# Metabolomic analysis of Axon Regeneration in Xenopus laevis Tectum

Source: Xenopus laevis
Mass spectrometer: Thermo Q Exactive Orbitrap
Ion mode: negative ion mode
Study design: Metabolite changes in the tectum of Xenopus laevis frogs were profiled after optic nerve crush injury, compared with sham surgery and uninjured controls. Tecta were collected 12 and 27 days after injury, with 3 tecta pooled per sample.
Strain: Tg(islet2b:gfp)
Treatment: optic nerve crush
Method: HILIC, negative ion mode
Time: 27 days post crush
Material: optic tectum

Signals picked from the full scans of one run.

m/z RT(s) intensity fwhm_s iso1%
110.933 9 1.1e3 14 -
159.886 9 9.2e2 15 -
180.972 10 2.9e4 4 -
135.970 10 9.3e3 5 -
316.948 10 9.1e3 7 -
102.956 10 7.0e3 3 -
264.935 10 6.3e3 6 -
196.947 10 6.2e3 6 -
132.870 10 3.0e3 7 -
104.953 10 2.8e3 12 -
254.906 10 1.9e3 6 -
247.890 10 1.5e3 16 -
348.896 10 1.4e3 10 -
315.804 10 1.3e3 18 -
91.025 10 1.3e3 9 -
118.004 10 1.1e3 6 -
87.715 13 9.6e2 19 -
128.932 15 1.3e3 20 -
180.972 17 2.9e4 4 -
180.899 17 2.7e4 4 -
128.959 17 2.1e4 5 -
307.961 17 1.6e4 5 -
93.007 17 1.6e4 6 -
248.960 17 1.5e4 7 -
91.002 17 1.3e4 6 -
225.796 17 9.8e3 8 -
129.975 17 7.2e3 5 -
91.004 17 5.0e3 7 -
92.927 17 3.0e3 13 -
90.993 17 2.9e3 8 -
203.799 17 2.1e3 8 -
92.006 19 2.3e4 7 -
223.798 19 2.1e4 8 -
158.846 19 2.0e4 5 -
178.815 19 1.1e4 8 -
255.822 19 1.0e4 7 -
219.097 19 7.7e3 8 -
82.953 19 6.8e3 8 -
309.958 19 6.4e3 8 -
188.933 19 5.0e3 4 -
100.904 19 2.0e3 18 -
232.109 19 2.0e3 13 -
316.875 19 1.8e3 9 -
339.838 19 1.2e3 7 -
179.863 20 2.6e3 6 -
82.971 21 3.5e4 5 -
107.993 21 1.4e4 4 -
181.860 21 3.2e3 5 -
87.719 21 2.2e3 16 -
189.857 23 1.6e4 7 -
187.860 24 2.6e4 8 -
171.831 24 3.9e3 40 -
362.970 26 1.8e3 8 -
180.989 26 1.2e3 10 -
105.188 26 7.3e2 12 -
107.993 28 1.4e4 5 -
129.975 28 7.5e3 5 -
92.927 28 3.0e3 9 -
200.805 28 2.6e3 7 -
105.018 28 1.8e3 7 -
87.718 29 1.5e3 21 -
102.956 30 9.9e3 8 -
256.050 30 7.0e3 6 -
152.925 30 5.3e3 7 -
105.959 30 4.8e3 7 -
98.906 30 4.2e3 9 -
114.989 30 4.1e3 19 -
178.904 30 3.8e3 6 -
108.934 30 3.4e3 6 -
112.986 30 3.3e3 9 -
225.897 30 3.2e3 7 -
118.930 30 2.9e3 8 -
182.988 30 2.8e3 23 -
100.904 30 2.8e3 7 -
260.141 30 2.6e3 12 -
182.899 30 2.6e3 7 -
199.886 30 2.1e3 24 -
232.109 30 2.1e3 6 -
520.911 30 1.8e3 9 -
91.876 30 1.5e3 16 -
265.148 30 1.1e3 6 -
180.972 31 3.1e4 6 -
128.959 31 2.8e4 7 -
157.872 31 2.7e4 6 -
305.964 31 2.7e4 6 -
158.846 31 2.5e4 6 -
307.961 31 2.4e4 5 -
421.227 31 2.2e4 7 -
248.961 31 2.1e4 6 -
225.796 31 2.1e4 5 -
201.802 31 2.0e4 6 -
142.896 31 1.8e4 16 -
258.916 31 1.4e4 6 -
166.832 31 1.4e4 5 -
148.007 31 1.3e4 6 -
189.931 31 1.3e4 6 -
135.970 31 1.3e4 6 -
178.815 31 1.2e4 4 -
182.896 31 1.2e4 6 -
316.948 31 1.2e4 5 -
159.869 31 1.1e4 6 -
176.817 31 1.0e4 7 -
200.119 31 1.0e4 5 -
164.004 31 1.0e4 6 -
230.766 31 9.6e3 5 -
232.764 31 9.4e3 6 -
231.932 31 9.0e3 7 -
255.822 31 8.8e3 5 -
309.959 31 8.5e3 6 -
381.160 31 8.5e3 5 -
257.819 31 8.5e3 6 -
191.855 31 7.9e3 4 -
196.947 31 7.9e3 6 -
234.761 31 6.6e3 5 -
188.933 31 6.5e3 6 -
144.894 31 6.1e3 9 -
336.859 31 6.1e3 7 -
185.865 31 5.7e3 5 -
128.877 31 5.6e3 7 -
214.880 31 5.5e3 7 -
134.861 31 3.8e3 7 -
194.924 31 3.2e3 5 -
116.927 31 3.0e3 6 -
250.884 31 2.6e3 7 -
203.844 31 2.6e3 8 -
267.953 31 2.6e3 6 -
110.933 31 2.1e3 23 -
376.813 31 2.0e3 18 -
316.875 31 1.9e3 22 -
208.988 31 1.6e3 14 -
274.890 31 1.2e3 12 -
204.944 31 7.3e2 4 -
264.935 32 8.0e3 5 -
129.975 32 8.0e3 3 -
991.692 32 1.6e3 13 -
297.827 33 1.1e3 5 -
180.899 34 1.2e4 4 -
177.865 34 8.9e3 25 -
168.989 34 3.3e3 25 -
169.834 34 2.2e3 14 -
187.894 34 2.0e3 18 -
209.004 35 9.6e2 13 -
157.870 36 2.4e4 13 -
139.001 36 2.2e4 4 -
189.931 36 2.1e4 4 -
186.103 36 1.8e4 14 -
381.160 36 1.3e4 12 26
250.112 36 4.4e3 6 -
194.924 36 3.5e3 13 -
119.946 36 3.3e3 26 -
178.880 36 3.0e3 25 -
315.804 36 2.7e3 9 -
118.004 36 2.4e3 16 -
144.942 36 1.9e3 9 -
423.223 36 1.7e3 13 -
135.075 36 1.7e3 9 -
82.971 38 2.7e4 4 -
391.189 38 2.8e3 18 -
260.917 38 1.6e3 19 -
248.887 39 1.1e4 26 -
173.084 39 8.5e3 14 -
188.933 39 7.1e3 12 -
215.868 39 4.5e3 13 -
138.906 39 4.0e3 22 -
207.918 39 3.7e3 13 -
789.470 39 2.6e3 40 -
194.103 39 2.6e3 10 -
468.897 39 2.4e3 21 -
308.770 39 2.4e3 32 -
277.131 39 2.3e3 14 -
206.789 39 2.2e3 15 -
187.106 39 2.2e3 21 -
306.919 39 1.9e3 16 -
244.807 39 1.9e3 17 -
265.951 39 1.5e3 14 -
135.019 39 1.4e3 15 -
130.874 39 1.2e3 9 -
82.971 42 3.4e4 4 -
107.993 42 1.7e4 9 -
134.861 42 1.6e4 9 -
91.001 42 1.3e4 5 -
214.880 42 8.8e3 16 -
132.869 42 7.8e3 13 -
132.864 42 7.0e3 6 -
125.899 42 4.9e3 8 -
174.094 42 4.5e3 12 -
159.878 42 4.5e3 19 -
156.056 42 4.1e3 12 -
165.836 42 4.1e3 16 -
145.941 42 4.0e3 17 -
217.865 42 4.0e3 6 -
238.932 42 3.9e3 20 -
306.773 42 3.9e3 15 -
306.967 42 3.6e3 14 -
326.904 42 3.6e3 12 -
236.759 42 3.6e3 7 -
197.963 42 3.4e3 13 -
141.867 42 3.4e3 19 -
87.717 42 3.3e3 7 -
125.898 42 3.2e3 7 -
325.833 42 3.0e3 22 -
180.813 42 2.9e3 18 -
154.923 42 2.9e3 15 -
232.109 42 2.8e3 13 -
190.004 42 2.7e3 16 -
308.964 42 2.6e3 12 -
338.859 42 2.6e3 8 -
265.851 42 2.6e3 16 -
226.801 42 2.6e3 12 -
352.854 42 2.5e3 15 -
130.957 42 2.4e3 24 -
249.942 42 2.4e3 16 -
255.771 42 2.4e3 16 -
297.827 42 2.1e3 7 -
172.083 42 2.1e3 7 -
145.949 42 2.0e3 13 -
416.884 42 2.0e3 10 -
127.896 42 1.8e3 10 -
186.918 42 1.8e3 16 -
348.896 42 1.8e3 16 -
253.773 42 1.8e3 20 -
246.805 42 1.6e3 16 -
307.856 42 1.6e3 6 -
138.012 42 1.5e3 9 -
174.955 42 1.4e3 16 -
993.561 42 1.3e3 8 -
312.973 42 1.3e3 41 -
227.894 42 1.3e3 22 -
317.802 42 1.3e3 13 -
139.896 42 1.3e3 10 -
441.444 42 1.1e3 8 -
196.853 42 1.0e3 25 -
789.428 43 2.3e3 5 -
157.872 44 3.5e4 14 -
128.959 44 3.5e4 6 -
146.938 44 2.6e4 13 -
139.001 44 2.4e4 9 -
178.815 44 1.6e4 13 -
135.970 44 1.5e4 12 -
235.926 44 1.3e4 14 -
123.901 44 1.2e4 8 -
179.902 44 9.0e3 16 -
227.794 44 8.9e3 10 -
336.859 44 8.0e3 12 -
422.231 44 6.9e3 13 -
384.936 44 6.6e3 19 -
326.830 44 6.6e3 6 -
332.922 44 6.4e3 12 -
174.864 44 6.1e3 7 -
144.893 44 5.7e3 22 -
197.889 44 5.4e3 13 -
170.944 44 5.3e3 24 -
238.858 44 4.3e3 14 -
386.075 44 4.2e3 12 -
222.080 44 3.9e3 12 -
240.855 44 3.9e3 14 -
146.965 44 3.9e3 6 -
118.930 44 3.9e3 12 -
400.910 44 3.7e3 18 -
116.927 44 3.6e3 13 -
318.798 44 3.6e3 15 -
181.899 44 3.5e3 12 -
335.862 44 3.4e3 12 -
452.923 44 3.4e3 12 -
246.125 44 3.0e3 15 -
182.810 44 2.7e3 10 -
117.018 44 2.7e3 19 -
328.128 44 2.6e3 14 -
404.847 44 2.4e3 9 -
247.890 44 2.1e3 24 -
498.784 44 2.1e3 18 -
254.906 44 2.1e3 9 -
135.004 44 1.9e3 18 -
328.827 44 1.8e3 13 -
87.720 44 1.7e3 27 -
170.833 44 1.6e3 9 -
87.713 44 1.5e3 6 -
232.932 44 1.4e3 16 -
310.962 44 1.4e3 8 -
185.845 44 1.4e3 9 -
173.868 44 1.2e3 17 -
120.927 44 1.1e3 15 -
225.796 45 3.3e4 9 -
214.135 45 1.4e4 14 16
159.869 45 1.4e4 14 -
200.119 45 1.3e4 14 -
186.001 45 6.0e3 19 -
138.005 45 5.4e3 14 -
105.959 45 5.1e3 17 -
257.819 46 1.5e4 13 -
82.953 46 6.9e3 5 -
206.013 46 4.4e3 16 -
298.943 46 4.0e3 19 -
118.014 46 2.6e3 8 -
336.078 46 1.9e3 13 -
314.113 46 1.7e3 8 -
122.893 46 1.1e3 16 -
789.491 47 1.5e3 27 -
107.993 49 1.8e4 9 -
193.815 49 1.8e4 12 -
93.007 49 1.7e4 7 -
191.855 49 1.2e4 19 -
82.953 49 1.0e4 4 -
87.002 49 5.7e3 7 -
92.927 49 4.2e3 8 -
177.844 49 1.5e3 16 -
82.971 50 2.2e4 3 -
87.727 50 1.3e3 6 -
138.859 52 1.3e4 4 -
362.970 52 1.5e3 19 -
183.847 56 2.1e3 3 -
68.994 57 3.4e4 6 -
137.008 57 2.8e4 3 -
138.859 57 2.7e4 6 -
112.987 57 1.7e4 3 -
107.993 57 1.7e4 8 -
185.865 57 1.5e4 3 -
157.871 57 1.4e4 8 -
171.870 57 9.6e3 6 -
136.909 57 8.7e3 5 -
157.870 57 8.6e3 4 -
160.838 57 6.7e3 7 -
104.953 57 6.3e3 7 -
187.041 57 4.2e3 6 -
297.153 57 3.9e3 12 -
182.996 57 3.7e3 4 -
249.942 57 3.7e3 8 -
789.505 57 3.4e3 10 -
179.862 57 2.6e3 9 -
181.976 57 2.3e3 9 -
87.725 57 2.0e3 10 -
170.870 58 3.0e4 5 -
82.953 58 9.0e3 5 -
312.973 58 1.1e3 10 -
160.843 59 3.1e4 4 -
87.724 60 2.0e3 10 -
128.959 61 2.9e4 4 -
232.932 61 2.7e3 10 -
122.975 61 1.9e3 8 -
303.914 61 1.9e3 6 -
260.099 61 1.8e3 8 -
498.784 61 1.8e3 7 -
87.722 61 1.4e3 31 -
126.880 62 3.0e4 4 -
224.803 62 2.8e4 4 -
259.816 62 2.8e4 4 -
157.872 62 2.7e4 3 -
231.932 62 2.7e4 4 -
135.970 62 2.4e4 4 -
221.800 62 2.4e4 4 -
189.931 62 2.3e4 4 -
316.948 62 2.2e4 4 -
185.865 62 2.2e4 4 -
182.896 62 2.1e4 4 -
223.799 62 2.1e4 4 -
258.916 62 2.0e4 4 -
238.858 62 1.8e4 4 -
196.947 62 1.7e4 4 -
128.877 62 1.6e4 4 -
248.887 62 1.5e4 4 -
129.975 62 1.5e4 3 -
235.926 62 1.5e4 4 -
230.766 62 1.4e4 4 -
164.004 62 1.4e4 4 -
159.878 62 1.3e4 4 -
226.802 62 1.2e4 4 -
192.928 62 1.2e4 4 -
264.935 62 1.2e4 4 -
232.764 62 1.2e4 5 -
179.902 62 1.2e4 4 -
169.873 62 1.2e4 4 -
234.761 62 1.1e4 4 -
142.896 62 1.1e4 5 -
225.796 62 1.1e4 4 -
183.848 62 1.1e4 6 -
159.844 62 1.1e4 4 -
178.815 62 1.0e4 4 -
141.867 62 1.0e4 4 -
332.922 62 1.0e4 4 -
159.869 62 1.0e4 4 -
188.933 62 9.6e3 4 -
203.844 62 9.3e3 5 -
214.135 62 9.3e3 4 -
185.845 62 9.0e3 4 -
218.817 62 9.0e3 4 -
265.148 62 8.9e3 4 -
240.855 62 8.9e3 4 -
305.963 62 8.9e3 4 -
176.817 62 8.7e3 4 -
307.961 62 8.7e3 4 -
325.185 62 8.7e3 5 -
384.936 62 8.7e3 4 -
328.128 62 8.5e3 4 -
311.169 62 8.1e3 4 -
336.859 62 8.0e3 4 -
168.875 62 7.8e3 4 -
265.851 62 7.6e3 7 -
215.868 62 7.6e3 4 -
326.830 62 7.6e3 4 -
171.870 62 7.5e3 4 -
